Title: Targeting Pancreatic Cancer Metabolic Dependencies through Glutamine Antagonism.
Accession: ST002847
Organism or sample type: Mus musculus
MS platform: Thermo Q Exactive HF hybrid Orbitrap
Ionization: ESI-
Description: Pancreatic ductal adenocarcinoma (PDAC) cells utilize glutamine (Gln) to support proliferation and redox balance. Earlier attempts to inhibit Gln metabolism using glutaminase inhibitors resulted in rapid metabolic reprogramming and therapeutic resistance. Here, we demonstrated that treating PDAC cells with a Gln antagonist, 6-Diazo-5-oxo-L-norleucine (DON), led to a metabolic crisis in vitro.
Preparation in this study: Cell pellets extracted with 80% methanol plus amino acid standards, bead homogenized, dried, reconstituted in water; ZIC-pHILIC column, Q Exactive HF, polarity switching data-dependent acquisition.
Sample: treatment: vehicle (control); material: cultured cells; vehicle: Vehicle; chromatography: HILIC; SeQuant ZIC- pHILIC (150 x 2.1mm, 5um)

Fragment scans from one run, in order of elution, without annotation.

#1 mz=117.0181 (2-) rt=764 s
-----
moz=73.028 | ab=100
moz=78.051 | ab=21
moz=78.062 | ab=57
moz=78.074 | ab=46
moz=78.080 | ab=34
moz=78.083 | ab=48
moz=78.090 | ab=29
moz=78.098 | ab=19
moz=121.947 | ab=25
moz=121.971 | ab=49
moz=121.984 | ab=25
moz=121.995 | ab=57
moz=122.013 | ab=62
moz=128.032 | ab=22
-----

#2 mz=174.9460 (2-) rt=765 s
-----
moz=78.061 | ab=13
moz=78.075 | ab=9
moz=78.079 | ab=7
moz=78.085 | ab=11
moz=78.958 | ab=100
moz=87.008 | ab=5
moz=109.485 | ab=5
moz=121.959 | ab=5
moz=121.969 | ab=10
moz=121.984 | ab=12
moz=122.005 | ab=10
moz=122.016 | ab=7
moz=127.700 | ab=5
moz=174.946 | ab=11
-----

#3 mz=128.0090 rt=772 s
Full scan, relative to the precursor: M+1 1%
-----
moz=78.049 | ab=46
moz=78.055 | ab=28
moz=78.060 | ab=98
moz=78.072 | ab=80
moz=78.076 | ab=37
moz=78.082 | ab=92
moz=78.090 | ab=49
moz=78.095 | ab=26
moz=121.960 | ab=67
moz=121.971 | ab=46
moz=121.983 | ab=100
moz=122.000 | ab=84
moz=122.012 | ab=81
moz=128.010 | ab=68
-----

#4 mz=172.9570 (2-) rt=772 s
-----
moz=76.969 | ab=6
moz=78.059 | ab=5
moz=78.071 | ab=6
moz=78.076 | ab=3
moz=78.081 | ab=4
moz=78.086 | ab=3
moz=78.096 | ab=3
moz=121.961 | ab=5
moz=121.986 | ab=9
moz=121.996 | ab=2
moz=122.005 | ab=3
moz=122.016 | ab=4
moz=154.947 | ab=100
moz=172.957 | ab=16
-----

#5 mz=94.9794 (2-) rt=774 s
-----
moz=76.969 | ab=100
moz=78.062 | ab=2
moz=78.072 | ab=2
moz=78.087 | ab=2
moz=94.980 | ab=57
-----

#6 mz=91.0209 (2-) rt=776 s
-----
moz=51.133 | ab=3
moz=59.966 | ab=14
moz=74.990 | ab=66
moz=75.961 | ab=7
moz=78.049 | ab=4
moz=78.063 | ab=15
moz=78.072 | ab=16
moz=78.077 | ab=6
moz=78.084 | ab=17
moz=78.096 | ab=6
moz=91.021 | ab=12
moz=93.000 | ab=100
moz=109.376 | ab=3
moz=109.384 | ab=4
-----

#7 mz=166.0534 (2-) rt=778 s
-----
moz=78.050 | ab=5
moz=78.058 | ab=12
moz=78.064 | ab=6
moz=78.072 | ab=12
moz=78.083 | ab=14
moz=78.094 | ab=5
moz=79.956 | ab=47
moz=121.964 | ab=13
moz=121.974 | ab=4
moz=121.991 | ab=13
moz=122.012 | ab=9
moz=122.032 | ab=6
moz=127.770 | ab=5
moz=166.054 | ab=100
-----

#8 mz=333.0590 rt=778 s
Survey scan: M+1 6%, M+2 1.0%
-----
moz=78.057 | ab=4
moz=78.062 | ab=5
moz=78.074 | ab=7
moz=78.083 | ab=8
moz=78.958 | ab=53
moz=96.968 | ab=6
moz=121.963 | ab=8
moz=121.985 | ab=12
moz=122.013 | ab=7
moz=152.995 | ab=41
moz=171.006 | ab=4
moz=211.860 | ab=6
moz=241.012 | ab=23
moz=333.060 | ab=100
-----

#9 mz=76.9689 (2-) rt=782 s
-----
moz=59.966 | ab=5
moz=76.969 | ab=100
moz=94.980 | ab=48
-----

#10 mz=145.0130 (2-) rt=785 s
-----
moz=78.049 | ab=28
moz=78.057 | ab=48
moz=78.063 | ab=43
moz=78.072 | ab=94
moz=78.076 | ab=31
moz=78.082 | ab=91
moz=78.092 | ab=30
moz=93.809 | ab=28
moz=109.666 | ab=27
moz=121.967 | ab=76
moz=121.983 | ab=100
moz=121.994 | ab=45
moz=122.004 | ab=61
moz=122.022 | ab=31
-----

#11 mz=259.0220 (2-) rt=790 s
-----
moz=78.063 | ab=7
moz=78.072 | ab=14
moz=78.084 | ab=11
moz=78.958 | ab=100
moz=96.969 | ab=43
moz=121.962 | ab=8
moz=121.980 | ab=7
moz=121.991 | ab=15
moz=122.014 | ab=6
moz=138.980 | ab=6
moz=171.006 | ab=34
moz=213.097 | ab=6
moz=241.012 | ab=9
moz=259.023 | ab=30
-----

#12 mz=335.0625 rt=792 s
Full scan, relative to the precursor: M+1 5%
-----
moz=78.059 | ab=10
moz=78.074 | ab=9
moz=78.086 | ab=8
moz=78.958 | ab=44
moz=80.962 | ab=14
moz=121.968 | ab=11
moz=121.986 | ab=17
moz=122.011 | ab=14
moz=152.995 | ab=23
moz=154.999 | ab=15
moz=211.846 | ab=8
moz=241.012 | ab=7
moz=243.016 | ab=14
moz=335.064 | ab=100
-----

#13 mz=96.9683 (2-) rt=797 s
-----
moz=78.052 | ab=3
moz=78.063 | ab=5
moz=78.073 | ab=5
moz=78.077 | ab=3
moz=78.082 | ab=5
moz=78.090 | ab=3
moz=78.095 | ab=3
moz=78.958 | ab=100
moz=96.969 | ab=10
-----

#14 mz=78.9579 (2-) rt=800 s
-----
moz=78.044 | ab=1
moz=78.049 | ab=1
moz=78.057 | ab=1
moz=78.063 | ab=1
moz=78.066 | ab=1
moz=78.071 | ab=3
moz=78.082 | ab=3
moz=78.093 | ab=2
moz=78.116 | ab=1
moz=78.958 | ab=100
-----

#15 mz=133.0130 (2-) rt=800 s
-----
moz=71.013 | ab=56
moz=72.992 | ab=13
moz=78.057 | ab=21
moz=78.062 | ab=9
moz=78.070 | ab=32
moz=78.082 | ab=29
moz=78.093 | ab=12
moz=109.496 | ab=10
moz=115.003 | ab=100
moz=121.956 | ab=12
moz=121.966 | ab=21
moz=121.982 | ab=32
moz=122.004 | ab=24
moz=133.013 | ab=22
-----

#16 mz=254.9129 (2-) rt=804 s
-----
moz=78.055 | ab=6
moz=78.070 | ab=6
moz=78.079 | ab=7
moz=78.085 | ab=6
moz=78.094 | ab=5
moz=78.958 | ab=30
moz=121.965 | ab=9
moz=121.975 | ab=6
moz=121.990 | ab=10
moz=122.008 | ab=10
moz=156.936 | ab=38
moz=218.892 | ab=6
moz=236.903 | ab=100
moz=254.913 | ab=18
-----

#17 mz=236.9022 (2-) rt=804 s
-----
moz=78.059 | ab=7
moz=78.068 | ab=4
moz=78.078 | ab=5
moz=78.084 | ab=3
moz=78.089 | ab=3
moz=78.958 | ab=49
moz=121.965 | ab=6
moz=121.980 | ab=5
moz=121.991 | ab=3
moz=122.000 | ab=4
moz=122.012 | ab=3
moz=156.935 | ab=7
moz=218.892 | ab=10
moz=236.903 | ab=100
-----

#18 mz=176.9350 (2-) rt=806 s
-----
moz=78.060 | ab=4
moz=78.077 | ab=3
moz=78.089 | ab=2
moz=78.958 | ab=100
moz=121.962 | ab=4
moz=121.980 | ab=3
moz=121.991 | ab=2
moz=121.998 | ab=3
moz=158.925 | ab=28
moz=176.935 | ab=28
-----

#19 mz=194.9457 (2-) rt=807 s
-----
moz=78.062 | ab=6
moz=78.071 | ab=5
moz=78.082 | ab=5
moz=78.958 | ab=53
moz=80.964 | ab=11
moz=96.969 | ab=100
moz=109.647 | ab=3
moz=114.935 | ab=3
moz=121.961 | ab=4
moz=121.973 | ab=3
moz=121.989 | ab=9
moz=122.010 | ab=6
moz=158.925 | ab=5
moz=176.936 | ab=9
-----

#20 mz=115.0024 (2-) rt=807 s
-----
moz=71.013 | ab=63
moz=78.052 | ab=16
moz=78.060 | ab=62
moz=78.074 | ab=61
moz=78.085 | ab=57
moz=78.096 | ab=26
moz=109.472 | ab=25
moz=121.946 | ab=17
moz=121.962 | ab=47
moz=121.974 | ab=30
moz=121.990 | ab=100
moz=122.012 | ab=67
moz=122.033 | ab=22
moz=127.689 | ab=16
-----

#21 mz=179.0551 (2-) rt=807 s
-----
moz=78.059 | ab=43
moz=78.074 | ab=40
moz=78.086 | ab=32
moz=78.097 | ab=17
moz=87.007 | ab=71
moz=99.008 | ab=21
moz=109.377 | ab=19
moz=121.958 | ab=23
moz=121.970 | ab=29
moz=121.988 | ab=65
moz=122.010 | ab=44
moz=122.033 | ab=17
moz=161.044 | ab=83
moz=179.056 | ab=100
-----

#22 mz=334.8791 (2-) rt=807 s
-----
moz=78.063 | ab=8
moz=78.075 | ab=11
moz=78.083 | ab=17
moz=78.958 | ab=45
moz=121.968 | ab=15
moz=121.991 | ab=16
moz=122.007 | ab=15
moz=211.829 | ab=9
moz=218.892 | ab=14
moz=236.903 | ab=100
moz=254.913 | ab=30
moz=298.857 | ab=10
moz=316.868 | ab=9
moz=334.879 | ab=15
-----

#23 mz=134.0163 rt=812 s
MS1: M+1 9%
-----
moz=72.016 | ab=48
moz=78.049 | ab=28
moz=78.059 | ab=81
moz=78.069 | ab=60
moz=78.077 | ab=60
moz=78.081 | ab=67
moz=116.006 | ab=94
moz=121.957 | ab=32
moz=121.967 | ab=51
moz=121.986 | ab=100
moz=122.001 | ab=27
moz=122.010 | ab=39
moz=122.017 | ab=32
moz=134.016 | ab=30
-----

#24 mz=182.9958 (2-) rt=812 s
-----
moz=78.058 | ab=21
moz=78.071 | ab=17
moz=78.076 | ab=10
moz=78.082 | ab=18
moz=78.092 | ab=8
moz=79.956 | ab=13
moz=80.964 | ab=18
moz=85.028 | ab=33
moz=121.962 | ab=22
moz=121.987 | ab=22
moz=121.995 | ab=13
moz=122.008 | ab=19
moz=164.985 | ab=100
moz=182.996 | ab=64
-----

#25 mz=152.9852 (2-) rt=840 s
-----
moz=71.013 | ab=13
moz=78.064 | ab=8
moz=78.070 | ab=9
moz=78.076 | ab=10
moz=78.085 | ab=10
moz=78.095 | ab=5
moz=80.964 | ab=100
moz=121.962 | ab=7
moz=121.977 | ab=4
moz=121.980 | ab=5
moz=121.986 | ab=16
moz=121.998 | ab=11
moz=122.016 | ab=8
moz=152.985 | ab=61
-----

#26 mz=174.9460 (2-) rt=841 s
-----
moz=78.061 | ab=8
moz=78.074 | ab=8
moz=78.078 | ab=3
moz=78.084 | ab=8
moz=78.094 | ab=3
moz=78.958 | ab=100
moz=121.945 | ab=3
moz=121.969 | ab=7
moz=121.983 | ab=7
moz=121.994 | ab=5
moz=122.002 | ab=5
moz=122.014 | ab=4
moz=122.033 | ab=3
moz=174.948 | ab=7
-----

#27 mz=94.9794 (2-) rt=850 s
-----
moz=76.969 | ab=100
moz=78.058 | ab=4
moz=78.067 | ab=2
moz=78.080 | ab=4
moz=94.980 | ab=60
-----

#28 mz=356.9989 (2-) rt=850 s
-----
moz=78.059 | ab=72
moz=78.067 | ab=26
moz=78.072 | ab=60
moz=78.082 | ab=69
moz=78.958 | ab=44
moz=96.959 | ab=49
moz=96.969 | ab=65
moz=121.965 | ab=63
moz=121.978 | ab=32
moz=121.989 | ab=83
moz=122.007 | ab=69
moz=211.576 | ab=45
moz=259.023 | ab=100
moz=354.390 | ab=28
-----

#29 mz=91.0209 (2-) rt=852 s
-----
moz=59.966 | ab=12
moz=74.990 | ab=69
moz=75.961 | ab=6
moz=78.046 | ab=3
moz=78.056 | ab=9
moz=78.068 | ab=11
moz=78.077 | ab=7
moz=78.082 | ab=6
moz=78.087 | ab=5
moz=78.091 | ab=4
moz=91.021 | ab=9
moz=93.000 | ab=100
moz=94.938 | ab=3
moz=109.525 | ab=3
-----

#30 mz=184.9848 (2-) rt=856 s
-----
moz=78.060 | ab=10
moz=78.065 | ab=3
moz=78.073 | ab=10
moz=78.084 | ab=10
moz=78.095 | ab=3
moz=78.958 | ab=100
moz=96.969 | ab=37
moz=121.960 | ab=5
moz=121.971 | ab=4
moz=121.987 | ab=13
moz=121.999 | ab=4
moz=122.008 | ab=8
moz=122.019 | ab=3
moz=184.986 | ab=12
-----

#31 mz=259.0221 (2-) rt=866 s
-----
moz=78.058 | ab=23
moz=78.071 | ab=14
moz=78.082 | ab=18
moz=78.092 | ab=8
moz=78.958 | ab=95
moz=96.969 | ab=100
moz=121.954 | ab=9
moz=121.965 | ab=13
moz=121.981 | ab=29
moz=121.992 | ab=8
moz=122.002 | ab=20
moz=138.979 | ab=8
moz=213.643 | ab=9
moz=259.022 | ab=27
-----

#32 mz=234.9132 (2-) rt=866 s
-----
moz=78.058 | ab=15
moz=78.068 | ab=13
moz=78.081 | ab=15
moz=78.093 | ab=6
moz=78.958 | ab=54
moz=121.958 | ab=12
moz=121.977 | ab=6
moz=121.988 | ab=14
moz=122.001 | ab=9
moz=122.012 | ab=8
moz=122.026 | ab=5
moz=213.634 | ab=7
moz=216.903 | ab=24
moz=234.914 | ab=100
-----

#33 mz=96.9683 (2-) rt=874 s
-----
moz=78.056 | ab=2
moz=78.958 | ab=100
moz=96.969 | ab=9
-----

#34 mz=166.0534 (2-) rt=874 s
-----
moz=78.048 | ab=7
moz=78.055 | ab=6
moz=78.061 | ab=11
moz=78.076 | ab=12
moz=78.082 | ab=19
moz=78.091 | ab=7
moz=79.956 | ab=48
moz=121.955 | ab=9
moz=121.967 | ab=13
moz=121.979 | ab=14
moz=121.989 | ab=10
moz=121.996 | ab=12
moz=122.008 | ab=17
moz=166.053 | ab=100
-----

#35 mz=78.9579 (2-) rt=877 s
-----
moz=78.958 | ab=100
moz=93.810 | ab=1
moz=95.006 | ab=1
-----

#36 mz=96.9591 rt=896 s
-----
moz=78.055 | ab=2
moz=78.078 | ab=3
moz=78.958 | ab=100
moz=79.956 | ab=6
moz=96.959 | ab=39
-----

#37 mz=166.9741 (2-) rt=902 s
-----
moz=78.049 | ab=3
moz=78.058 | ab=8
moz=78.063 | ab=3
moz=78.072 | ab=7
moz=78.079 | ab=3
moz=78.084 | ab=7
moz=78.095 | ab=3
moz=78.958 | ab=100
moz=109.466 | ab=3
moz=121.958 | ab=7
moz=121.970 | ab=4
moz=121.987 | ab=12
moz=122.010 | ab=8
moz=127.695 | ab=2
-----

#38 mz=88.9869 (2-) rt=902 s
-----
moz=60.992 | ab=70
moz=78.044 | ab=29
moz=78.049 | ab=22
moz=78.058 | ab=100
moz=78.066 | ab=33
moz=78.071 | ab=40
moz=78.075 | ab=90
moz=78.082 | ab=62
moz=78.086 | ab=65
moz=78.092 | ab=32
moz=88.987 | ab=46
moz=94.712 | ab=27
moz=109.261 | ab=33
moz=109.269 | ab=42
-----

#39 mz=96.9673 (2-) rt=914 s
-----
moz=78.057 | ab=5
moz=78.071 | ab=6
moz=78.083 | ab=6
moz=78.958 | ab=100
moz=79.956 | ab=97
-----

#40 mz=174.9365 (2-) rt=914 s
-----
moz=76.969 | ab=32
moz=78.059 | ab=13
moz=78.069 | ab=10
moz=78.074 | ab=5
moz=78.082 | ab=13
moz=78.958 | ab=34
moz=94.980 | ab=32
moz=96.959 | ab=8
moz=121.957 | ab=8
moz=121.968 | ab=7
moz=121.985 | ab=19
moz=122.009 | ab=12
moz=156.926 | ab=84
moz=174.937 | ab=100
-----

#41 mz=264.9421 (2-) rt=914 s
-----
moz=78.058 | ab=20
moz=78.068 | ab=16
moz=78.074 | ab=11
moz=78.081 | ab=25
moz=78.087 | ab=13
moz=78.094 | ab=11
moz=78.958 | ab=51
moz=96.959 | ab=100
moz=121.964 | ab=25
moz=121.983 | ab=30
moz=121.993 | ab=15
moz=122.009 | ab=23
moz=166.974 | ab=27
moz=212.970 | ab=15
-----

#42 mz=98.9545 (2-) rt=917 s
-----
moz=78.030 | ab=1
moz=78.045 | ab=1
moz=78.060 | ab=4
moz=78.070 | ab=5
moz=78.082 | ab=5
moz=78.095 | ab=2
moz=79.957 | ab=1
moz=81.952 | ab=12
moz=81.960 | ab=2
moz=93.808 | ab=1
moz=98.955 | ab=100
moz=109.687 | ab=2
moz=109.694 | ab=1
moz=109.705 | ab=1
-----

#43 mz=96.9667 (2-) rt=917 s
-----
moz=78.058 | ab=7
moz=78.068 | ab=5
moz=78.081 | ab=8
moz=78.958 | ab=41
moz=79.956 | ab=100
-----

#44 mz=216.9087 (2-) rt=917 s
-----
moz=78.046 | ab=3
moz=78.055 | ab=4
moz=78.064 | ab=4
moz=78.071 | ab=7
moz=78.082 | ab=5
moz=78.086 | ab=3
moz=96.959 | ab=100
moz=109.364 | ab=3
moz=121.953 | ab=3
moz=121.963 | ab=6
moz=121.983 | ab=10
moz=121.997 | ab=4
moz=122.005 | ab=7
moz=216.911 | ab=3
-----

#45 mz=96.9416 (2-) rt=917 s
-----
moz=78.080 | ab=4
moz=78.958 | ab=40
moz=79.956 | ab=100
-----

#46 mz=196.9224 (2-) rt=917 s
-----
moz=78.060 | ab=35
moz=78.069 | ab=39
moz=78.081 | ab=38
moz=96.959 | ab=100
moz=98.955 | ab=94
moz=98.962 | ab=15
moz=109.167 | ab=16
moz=121.961 | ab=41
moz=121.980 | ab=44
moz=122.004 | ab=47
moz=122.027 | ab=17
moz=127.332 | ab=14
moz=214.751 | ab=15
moz=214.773 | ab=13
-----

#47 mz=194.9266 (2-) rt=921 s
-----
moz=78.060 | ab=3
moz=78.072 | ab=2
moz=78.078 | ab=2
moz=78.086 | ab=2
moz=79.956 | ab=2
moz=96.959 | ab=100
moz=121.966 | ab=3
moz=121.989 | ab=4
moz=122.000 | ab=2
-----

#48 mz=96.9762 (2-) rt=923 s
-----
moz=78.059 | ab=5
moz=78.071 | ab=7
moz=78.077 | ab=5
moz=78.086 | ab=8
moz=78.095 | ab=4
moz=78.958 | ab=15
moz=79.956 | ab=100
-----

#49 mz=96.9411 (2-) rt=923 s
-----
moz=78.958 | ab=14
moz=79.956 | ab=100
-----

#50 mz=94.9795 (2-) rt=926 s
-----
moz=76.969 | ab=100
moz=78.062 | ab=3
moz=78.071 | ab=5
moz=78.084 | ab=3
moz=94.980 | ab=58
-----

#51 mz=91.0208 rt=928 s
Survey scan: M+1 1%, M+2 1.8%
-----
moz=59.966 | ab=20
moz=70.098 | ab=2
moz=74.990 | ab=100
moz=75.961 | ab=8
moz=78.048 | ab=3
moz=78.059 | ab=14
moz=78.069 | ab=15
moz=78.075 | ab=5
moz=78.082 | ab=14
moz=78.095 | ab=3
moz=91.021 | ab=16
-----

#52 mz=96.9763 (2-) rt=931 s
-----
moz=78.057 | ab=6
moz=78.071 | ab=10
moz=78.080 | ab=8
moz=78.958 | ab=27
moz=79.956 | ab=100
-----

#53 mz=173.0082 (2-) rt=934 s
-----
moz=78.058 | ab=29
moz=78.069 | ab=26
moz=78.074 | ab=19
moz=78.083 | ab=24
moz=85.028 | ab=100
moz=109.809 | ab=12
moz=111.008 | ab=11
moz=121.966 | ab=30
moz=121.987 | ab=43
moz=121.995 | ab=20
moz=122.003 | ab=17
moz=122.013 | ab=15
moz=129.019 | ab=23
moz=154.946 | ab=13
-----

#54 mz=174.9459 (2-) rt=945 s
-----
moz=76.969 | ab=10
moz=78.054 | ab=6
moz=78.058 | ab=5
moz=78.069 | ab=7
moz=78.075 | ab=9
moz=78.084 | ab=10
moz=78.958 | ab=100
moz=94.979 | ab=10
moz=121.968 | ab=9
moz=121.981 | ab=6
moz=121.992 | ab=13
moz=122.010 | ab=12
moz=156.926 | ab=38
moz=157.013 | ab=6
-----

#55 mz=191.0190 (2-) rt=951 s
-----
moz=78.062 | ab=8
moz=78.067 | ab=7
moz=78.076 | ab=11
moz=78.086 | ab=9
moz=85.028 | ab=22
moz=87.008 | ab=34
moz=111.008 | ab=100
moz=121.986 | ab=12
moz=121.996 | ab=7
moz=122.006 | ab=6
moz=122.017 | ab=5
moz=129.018 | ab=7
moz=191.019 | ab=18
moz=214.976 | ab=6
-----

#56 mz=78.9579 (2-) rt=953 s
-----
moz=62.668 | ab=1
moz=62.963 | ab=1
moz=73.978 | ab=1
moz=78.958 | ab=100
moz=85.416 | ab=1
moz=87.323 | ab=1
moz=98.394 | ab=1
-----

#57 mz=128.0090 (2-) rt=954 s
-----
moz=78.060 | ab=72
moz=78.068 | ab=35
moz=78.074 | ab=76
moz=78.079 | ab=27
moz=78.083 | ab=73
moz=78.089 | ab=25
moz=109.656 | ab=33
moz=121.964 | ab=75
moz=121.980 | ab=40
moz=121.992 | ab=100
moz=122.002 | ab=27
moz=122.009 | ab=68
moz=122.030 | ab=25
moz=128.009 | ab=41
-----

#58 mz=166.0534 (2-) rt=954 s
-----
moz=78.048 | ab=8
moz=78.061 | ab=15
moz=78.069 | ab=8
moz=78.074 | ab=9
moz=78.079 | ab=9
moz=78.085 | ab=12
moz=78.095 | ab=7
moz=79.956 | ab=54
moz=109.523 | ab=8
moz=121.963 | ab=20
moz=121.980 | ab=8
moz=121.991 | ab=17
moz=122.011 | ab=16
moz=166.054 | ab=100
-----

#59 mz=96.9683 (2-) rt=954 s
-----
moz=78.057 | ab=4
moz=78.062 | ab=2
moz=78.070 | ab=5
moz=78.081 | ab=6
moz=78.087 | ab=2
moz=78.958 | ab=100
moz=79.956 | ab=14
moz=109.292 | ab=3
-----

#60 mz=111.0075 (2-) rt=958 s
-----
moz=78.051 | ab=25
moz=78.057 | ab=36
moz=78.062 | ab=51
moz=78.068 | ab=31
moz=78.073 | ab=57
moz=78.082 | ab=70
moz=78.090 | ab=27
moz=78.095 | ab=25
moz=111.007 | ab=58
moz=121.957 | ab=27
moz=121.967 | ab=67
moz=121.979 | ab=31
moz=121.989 | ab=100
moz=122.005 | ab=51
-----
